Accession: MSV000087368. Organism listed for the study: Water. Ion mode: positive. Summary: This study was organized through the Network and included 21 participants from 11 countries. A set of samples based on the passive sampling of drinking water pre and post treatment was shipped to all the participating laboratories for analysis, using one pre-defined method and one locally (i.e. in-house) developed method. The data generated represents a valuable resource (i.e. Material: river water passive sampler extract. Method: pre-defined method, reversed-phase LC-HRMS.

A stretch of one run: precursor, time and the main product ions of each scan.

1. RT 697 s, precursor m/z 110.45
55.053 4
58.064 32
59.072 8
62.928 3
62.953 8
62.955 9
62.957 13
62.962 26
65.038 3
67.052 3
77.037 5
80.973 100
91.052 4
98.983 18

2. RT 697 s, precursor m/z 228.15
68.023 6
79.005 5
96.054 11
98.983 7
103.999 7
132.030 8
138.075 3
146.022 8
174.054 100
175.057 4
176.051 31

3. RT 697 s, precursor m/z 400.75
164.917 13
343.083 100
343.088 75
344.085 22
354.331 16
358.096 15
358.102 23
358.110 22
365.066 18
372.347 37
373.127 68
373.133 84
373.143 20
374.123 13
374.128 16
375.199 13
375.215 15
385.203 17
387.215 15
387.248 16
393.207 16
395.113 15

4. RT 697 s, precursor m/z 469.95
164.921 75
439.184 100
439.195 77
439.204 83
439.248 63
441.228 60
441.234 64
443.247 60
445.223 61
445.247 62
451.245 67
455.244 65
455.253 69
457.241 60
459.236 62
464.162 85
465.166 66
465.218 66
465.245 73

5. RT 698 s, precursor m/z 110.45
55.053 5
58.064 29
59.072 8
62.951 5
62.954 7
62.962 31
64.925 3
65.038 3
67.052 3
77.037 4
80.973 100
98.982 16

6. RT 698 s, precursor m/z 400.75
121.100 11
135.117 10
343.083 100
343.094 24
344.080 13
344.085 15
344.090 14
358.102 16
358.110 14
358.115 13
365.061 10
372.344 13
373.119 28
373.130 51
373.141 25
374.128 16
374.139 11
385.242 9
395.108 10
395.206 10
395.231 9
399.206 10

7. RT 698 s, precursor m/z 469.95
439.184 71
439.192 100
439.204 76
443.229 88
445.214 58
445.223 62
445.229 58
445.253 63
451.221 62
453.221 58
453.254 66
455.229 63
455.250 61
457.238 63
457.244 62
457.250 63
459.251 83
464.162 99
467.237 72

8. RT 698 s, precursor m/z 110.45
58.064 31
59.071 11
62.931 3
62.953 6
62.962 28
65.037 3
77.038 4
80.973 100
91.052 3
98.983 17

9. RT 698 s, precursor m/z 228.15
57.069 3
68.023 5
79.005 5
96.054 11
98.982 7
104.001 7
132.030 7
146.022 7
174.052 100
175.055 3
176.051 23
186.080 4

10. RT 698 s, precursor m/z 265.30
57.069 51
105.067 92
107.082 54
109.098 42
119.080 47
119.085 50
121.099 53
121.102 40
131.084 42
131.088 38
133.061 60
133.098 41
143.082 47
145.102 58
147.114 39
157.098 62
157.103 42
159.114 39
165.045 90
165.049 67
197.128 45
256.299 100

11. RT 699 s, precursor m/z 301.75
55.053 5
105.070 4
121.102 4
164.038 3
165.047 100
166.049 8
166.055 4
167.044 5

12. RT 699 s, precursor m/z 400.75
343.081 100
343.096 22
343.104 13
344.085 19
344.090 13
358.099 16
358.104 17
358.110 16
359.109 13
365.069 14
372.352 13
373.122 50
373.127 55
373.132 50
373.141 26
374.126 13
374.134 17
383.217 12
395.108 19
397.203 11
399.173 13
399.217 13
